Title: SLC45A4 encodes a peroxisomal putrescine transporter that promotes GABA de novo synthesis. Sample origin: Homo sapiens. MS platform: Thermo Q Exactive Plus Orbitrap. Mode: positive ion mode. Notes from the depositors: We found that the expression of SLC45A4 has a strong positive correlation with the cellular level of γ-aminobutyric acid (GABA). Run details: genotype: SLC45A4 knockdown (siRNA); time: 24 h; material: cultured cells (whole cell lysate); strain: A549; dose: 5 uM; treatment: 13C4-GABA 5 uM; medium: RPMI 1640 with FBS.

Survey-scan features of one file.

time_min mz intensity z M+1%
2.07 186.112 3.9e4 - -
2.07 207.159 1.7e5 - -
2.07 309.226 1.5e5 - -
2.07 158.154 1.4e5 - -
2.07 274.273 1.1e5 - -
2.07 327.007 1.1e5 - -
2.07 235.154 1.1e5 - -
2.07 252.188 9.8e4 - -
2.07 122.096 9.2e4 - -
2.07 268.211 9.0e4 - -
2.07 293.195 8.7e4 - -
2.07 310.201 8.4e4 - -
2.07 419.315 7.8e4 - -
2.07 179.128 7.5e4 - -
2.07 208.154 7.0e4 - -
2.07 167.106 5.9e4 - -
2.07 354.284 5.7e4 - -
2.07 308.206 4.3e4 - -
2.08 702.539 2.0e5 - -
2.08 310.222 1.6e5 - -
2.08 326.253 1.2e5 - -
2.08 102.034 1.1e5 - -
2.08 776.554 1.1e5 - -
2.08 167.964 9.8e4 - -
2.08 491.308 9.0e4 - -
2.08 191.164 8.7e4 - -
2.08 577.518 6.1e4 - -
2.08 223.154 5.0e4 - -
2.08 326.378 2.1e5 - -
2.08 749.530 1.5e5 - -
2.08 170.117 6.0e4 - -
2.08 273.189 6.0e4 - -
2.08 140.107 5.6e4 - -
2.09 692.521 2.3e5 - -
2.09 92.037 1.6e5 - -
2.09 819.639 1.6e5 - -
2.09 399.769 1.6e5 - -
2.09 298.346 9.6e4 - -
2.09 160.042 9.5e4 - -
2.09 691.509 8.0e4 - -
2.09 535.335 5.9e4 - -
2.09 779.576 5.3e4 - -
2.09 300.289 2.2e5 - -
2.09 508.303 2.2e5 - -
2.09 728.557 1.4e5 1 55
2.09 876.558 9.8e4 - -
2.09 795.570 9.8e4 - -
2.09 388.253 9.2e4 - -
2.09 801.618 8.3e4 - -
2.09 237.196 7.0e4 - -
2.09 554.287 5.6e4 - -
2.10 312.362 2.4e5 1 23
2.10 335.105 2.0e5 - -
2.10 284.331 1.8e5 - -
2.10 244.263 1.7e5 - -
2.10 717.589 1.3e5 - -
2.10 391.777 1.2e5 - -
2.10 764.521 1.1e5 - -
2.10 650.438 1.1e5 - -
2.10 814.556 1.1e5 - -
2.10 864.646 1.1e5 1 54
2.10 887.561 9.6e4 - -
2.10 780.587 9.6e4 - -
2.10 438.298 8.8e4 - -
2.10 482.324 8.8e4 - -
2.10 214.253 8.5e4 - -
2.10 434.338 7.8e4 - -
2.10 822.597 6.7e4 - -
2.10 290.269 6.7e4 - -
2.10 693.121 6.5e4 - -
2.10 302.305 6.2e4 - -
2.10 854.571 6.2e4 - -
2.10 258.279 6.0e4 - -
2.10 930.603 5.1e4 - -
2.10 832.583 2.8e5 1 53
2.10 902.573 2.8e5 1 55
2.10 524.334 2.7e5 1 26
2.10 627.534 2.7e5 1 46
2.10 230.247 2.5e5 - -
2.10 838.629 2.4e5 1 47
2.10 345.327 2.4e5 2 35
2.10 742.535 2.4e5 1 53
2.10 796.618 2.3e5 1 45
2.10 522.355 2.2e5 1 31
2.10 256.175 2.1e5 - -
2.10 690.541 2.0e5 - -
2.10 239.148 1.9e5 - -
2.10 700.526 1.7e5 1 44
2.10 335.346 1.7e5 2 51
2.10 300.201 1.6e5 - -
2.10 401.410 1.4e5 - -
2.10 674.509 1.3e5 - -
2.10 242.284 1.2e5 - -
2.10 707.136 1.2e5 2 87
2.10 778.572 1.1e5 - -
2.10 550.349 1.1e5 - -
2.10 387.394 1.1e5 - -
2.10 880.588 1.1e5 - -
2.10 256.299 1.0e5 - -
2.10 158.190 1.0e5 - -
2.10 693.526 9.7e4 - -
2.10 820.617 9.1e4 - -
2.10 863.633 9.1e4 - -
2.10 702.504 8.8e4 - -
2.10 482.287 8.1e4 - -
2.10 371.263 7.9e4 - -
2.10 508.375 7.7e4 - -
2.10 352.132 7.6e4 - -
2.10 858.595 6.7e4 - -
2.10 279.101 6.5e4 - -
2.10 714.541 6.4e4 - -
2.10 97.076 6.1e4 - -
2.10 818.602 5.9e4 - -
2.10 267.171 5.7e4 - -
2.10 835.665 5.5e4 - -
2.10 494.324 5.1e4 - -
2.11 639.675 2.9e5 1 49
2.11 725.556 2.7e5 - -
2.11 212.149 2.3e5 - -
2.11 524.371 2.3e5 1 29
2.11 785.647 2.2e5 - -
2.11 796.581 1.9e5 1 56
2.11 804.550 1.4e5 1 76
2.11 344.227 1.4e5 - -
2.11 738.541 1.3e5 1 45
2.11 799.667 1.2e5 - -
2.11 738.506 1.1e5 - -
2.11 343.295 1.1e5 - -
2.11 838.557 1.1e5 - -
2.11 186.221 1.1e5 - -
2.11 722.510 1.1e5 1 55
2.11 304.285 1.0e5 - -
2.11 778.536 9.2e4 - -
2.11 385.753 8.9e4 - -
2.11 809.647 8.5e4 - -
2.11 184.073 8.2e4 - -
2.11 480.344 8.1e4 - -
2.11 822.634 8.0e4 - -
2.11 466.329 7.2e4 - -
2.11 132.106 6.1e4 - -
2.11 846.665 4.8e4 - -
2.11 729.589 2.2e5 - -
2.11 690.505 2.0e5 - -
2.11 794.566 1.9e5 - -
2.11 156.138 1.9e5 - -
2.11 415.425 1.9e5 1 29
2.11 798.597 1.4e5 - -
2.11 144.174 1.1e5 - -
2.11 222.232 9.4e4 - -
2.11 862.630 9.3e4 - -
2.11 830.565 9.1e4 - -
2.11 309.126 8.7e4 - -
2.11 241.203 7.9e4 - -
2.11 482.360 7.6e4 - -
2.11 740.555 7.5e4 - -
2.11 526.313 7.5e4 - -
2.11 680.512 7.2e4 - -
2.11 890.660 6.8e4 - -
2.11 220.177 6.7e4 - -
2.11 157.097 5.1e4 - -
2.12 228.232 2.7e5 - -
2.12 818.636 2.6e5 - -
2.12 800.614 1.8e5 - -
2.12 771.569 1.3e5 - -
2.12 860.613 9.9e4 - -
2.12 334.338 9.7e4 - -
2.12 787.663 9.3e4 - -
2.12 691.545 9.3e4 - -
2.12 400.270 8.9e4 - -
2.12 572.334 8.3e4 - -
2.12 432.280 7.6e4 - -
2.12 398.761 6.9e4 - -
2.12 155.154 4.8e4 - -
2.12 844.650 8.4e4 - -
2.12 840.572 8.2e4 - -
2.12 878.571 5.8e4 - -
2.12 380.163 5.4e4 - -
2.13 763.532 1.6e5 - -
2.13 836.544 9.5e4 1 69
2.13 909.544 6.4e4 - -
2.13 112.112 6.0e4 - -
2.13 392.347 5.9e4 - -
2.14 792.621 6.4e4 - -
2.15 174.149 1.4e5 - -
2.15 82.021 4.4e4 - -
2.15 244.190 2.5e5 - -
2.15 726.561 8.5e4 - -
2.16 176.989 6.9e4 - -
2.16 218.015 2.3e5 - -
2.16 120.048 1.2e5 - -
2.16 143.995 1.0e5 - -
2.16 239.175 5.4e4 - -
2.16 202.000 4.7e4 - -
2.16 167.964 4.4e4 - -
2.16 258.169 3.5e4 - -
2.17 80.021 2.5e5 - -
2.17 190.050 4.6e4 - -
2.17 367.237 3.6e4 - -
2.17 306.263 3.3e4 - -
2.18 289.248 9.5e4 - -
2.18 302.243 6.7e4 - -
2.18 266.174 4.8e4 - -
2.18 273.253 4.7e4 - -
2.18 240.975 4.0e4 - -
2.18 223.173 3.8e4 - -
2.18 265.176 3.5e4 - -
2.19 167.169 9.0e4 - -
2.20 432.387 3.8e4 - -
2.20 211.012 1.1e5 - -
2.20 262.165 4.3e4 - -
2.21 114.128 1.1e5 - -
2.21 159.185 4.4e4 - -
2.21 431.384 1.2e5 - -
2.21 384.207 6.1e4 - -
2.21 144.138 3.7e4 - -
2.21 126.022 3.6e4 - -
2.21 790.621 3.4e4 - -
2.22 125.107 9.0e4 - -
2.22 208.024 3.5e4 - -
2.22 130.086 6.8e4 - -
2.22 183.032 6.2e4 - -
2.23 203.223 1.8e5 - -
2.23 149.013 6.2e4 - -
2.23 115.118 4.5e4 - -
2.24 187.191 6.8e4 - -
2.24 444.379 1.4e5 - -
2.24 239.977 6.2e4 - -
2.24 302.973 6.0e4 - -
2.24 408.308 5.3e4 - -
2.24 158.972 5.2e4 - -
2.24 72.081 4.9e4 - -
2.24 185.080 3.4e4 - -
2.25 141.005 2.1e5 - -
2.25 139.018 6.4e4 - -
2.25 112.087 3.2e4 - -
2.25 173.078 1.8e5 - -
2.25 365.135 6.1e4 - -
2.25 129.139 6.0e4 - -
2.26 145.133 3.3e4 - -
2.27 105.043 4.0e4 - -
2.27 128.953 1.5e5 - -
2.27 420.278 4.3e4 - -
2.28 223.008 1.3e5 - -
2.28 157.083 5.2e4 - -
2.28 158.165 4.9e4 - -
2.28 207.027 3.3e4 - -
2.29 129.094 1.3e5 - -
2.29 344.984 7.5e4 - -
2.30 208.075 3.3e4 - -
2.30 147.076 3.2e4 - -
2.30 222.112 3.1e4 - -
2.31 247.003 1.4e5 - -
2.31 200.034 5.5e4 - -
2.31 239.088 3.7e4 - -
2.31 401.206 4.9e4 - -
2.31 286.248 3.5e4 - -
2.31 132.089 3.1e4 - -
2.32 198.989 1.5e5 - -
2.32 188.175 7.7e4 - -
2.32 378.959 3.1e4 - -
2.33 89.108 4.4e4 - -
2.33 336.310 5.3e4 - -
2.33 296.243 4.5e4 - -
2.33 230.175 4.1e4 - -
2.34 337.104 6.2e4 - -
2.34 389.214 5.2e4 - -
2.34 263.984 4.6e4 - -
2.34 278.955 4.3e4 - -
2.34 189.018 4.2e4 - -
2.36 225.997 4.9e4 - -
2.36 423.944 3.9e4 - -
2.37 420.970 1.0e5 - -
2.37 158.996 1.0e5 - -
2.37 165.001 3.8e4 - -
2.37 388.211 1.8e5 - -
2.37 419.274 1.7e5 - -
2.37 204.016 5.5e4 - -
2.37 329.243 4.4e4 - -
2.38 242.052 1.1e5 - -
2.38 408.285 3.0e4 - -
2.39 97.076 1.3e5 - -
2.39 292.284 4.2e4 - -
2.40 181.982 4.0e4 - -
2.40 296.206 3.4e4 - -
2.40 445.383 3.3e4 - -
2.41 265.955 1.3e5 - -
2.41 337.983 3.8e4 - -
2.41 274.273 3.2e4 - -
2.41 115.075 3.2e4 - -
2.42 206.027 2.1e5 - -
2.42 141.998 4.1e4 - -
2.42 404.992 4.0e4 - -
2.42 296.956 4.4e4 - -
2.42 215.157 3.1e4 - -
2.43 218.033 1.9e5 - -
2.44 202.180 1.3e5 - -
2.45 176.996 4.8e4 - -
2.46 107.967 1.1e5 - -
2.46 260.044 4.8e4 - -
2.46 379.993 1.1e5 - -
2.47 206.139 3.3e4 - -
2.48 322.005 3.4e4 - -
2.49 532.160 3.0e4 - -
2.49 243.178 4.3e4 - -
2.50 339.017 2.2e5 - -
2.50 207.027 3.1e4 - -
2.50 130.123 3.1e4 - -
2.51 115.118 3.2e4 - -
2.51 280.979 3.0e4 - -
2.52 162.907 4.3e4 - -
2.52 266.006 3.1e4 - -
2.53 339.970 3.6e4 - -
2.55 200.033 9.8e4 - -
2.55 167.055 4.3e4 - -
2.56 240.999 3.2e4 - -
2.56 175.001 1.1e5 - -
2.56 382.968 5.8e4 - -
2.56 101.116 3.6e4 - -
2.56 132.089 3.1e4 - -
2.57 255.980 1.2e5 - -
2.57 364.016 5.8e4 - -
2.57 496.956 5.5e4 - -
2.57 440.002 3.4e4 - -
2.58 237.978 3.4e4 - -
2.58 179.128 3.1e4 - -
2.59 202.056 5.8e4 - -
2.59 340.996 7.5e4 - -
2.63 137.046 3.2e4 - -
2.63 578.904 3.1e4 - -
2.65 274.273 3.2e4 - -
2.66 254.996 4.4e4 - -
2.67 299.970 9.8e4 - -
2.67 167.081 3.0e4 - -
2.68 256.964 7.9e4 - -
2.68 233.078 7.4e4 - -
2.68 159.016 3.9e4 - -
2.68 323.039 9.7e4 - -
2.69 322.989 7.1e4 - -
2.69 202.013 3.7e4 - -
2.69 141.983 3.4e4 - -
2.69 181.133 3.0e4 - -
2.70 150.055 5.1e4 - -
2.70 201.026 1.3e5 - -
2.70 341.991 4.7e4 - -
2.71 224.979 1.7e5 - -
2.71 168.065 1.8e5 - -
2.72 98.060 3.3e4 - -
2.73 139.988 8.1e4 - -
2.75 455.979 4.6e4 - -
2.77 297.007 8.6e4 - -
2.78 101.079 3.0e4 - -
2.82 132.987 3.2e4 - -
2.83 366.962 3.5e4 - -
2.83 243.083 3.0e4 - -
2.83 290.976 3.0e4 - -
2.84 84.064 3.4e4 - -
2.85 249.999 7.5e4 - -
2.86 268.103 5.2e4 - -
2.89 142.976 4.2e4 - -
2.89 229.068 3.3e4 - -
2.89 215.157 3.1e4 - -
2.90 372.318 3.1e4 - -
2.92 168.052 3.7e4 - -
2.92 280.953 8.7e4 - -
2.92 571.931 7.6e4 - -
2.92 537.878 7.3e4 - -
2.92 227.069 3.9e4 - -
2.92 578.905 3.3e4 - -
2.93 184.045 2.1e5 - -
2.93 554.904 1.4e5 1 19
2.93 142.035 1.1e5 - -
2.93 214.987 6.7e4 - -
2.93 207.992 4.2e4 - -
2.93 197.992 3.7e4 - -
2.93 116.986 3.5e4 - -
2.93 133.101 3.0e4 - -
2.94 97.992 4.7e4 - -
2.94 159.028 3.3e4 - -
2.95 137.046 1.6e5 - -
2.95 177.007 4.4e4 - -
2.96 309.282 3.1e4 - -
2.97 225.072 1.7e5 - -
2.99 279.919 5.8e4 - -
2.99 196.154 2.1e5 - -
2.99 225.029 2.0e5 - -
3.00 183.024 1.0e5 - -
3.01 114.066 2.1e5 - -
3.01 116.107 1.4e5 - -
3.02 282.013 7.6e4 - -
3.02 186.043 4.3e4 - -
3.02 193.002 3.1e4 - -
3.04 325.019 3.5e4 - -
3.04 209.052 3.4e4 - -
3.05 324.216 3.4e4 - -
3.06 281.029 9.2e4 - -
3.06 341.941 5.1e4 - -
3.06 112.979 4.9e4 - -
3.06 168.025 4.5e4 - -
3.06 282.932 4.2e4 - -
3.06 238.943 4.2e4 - -
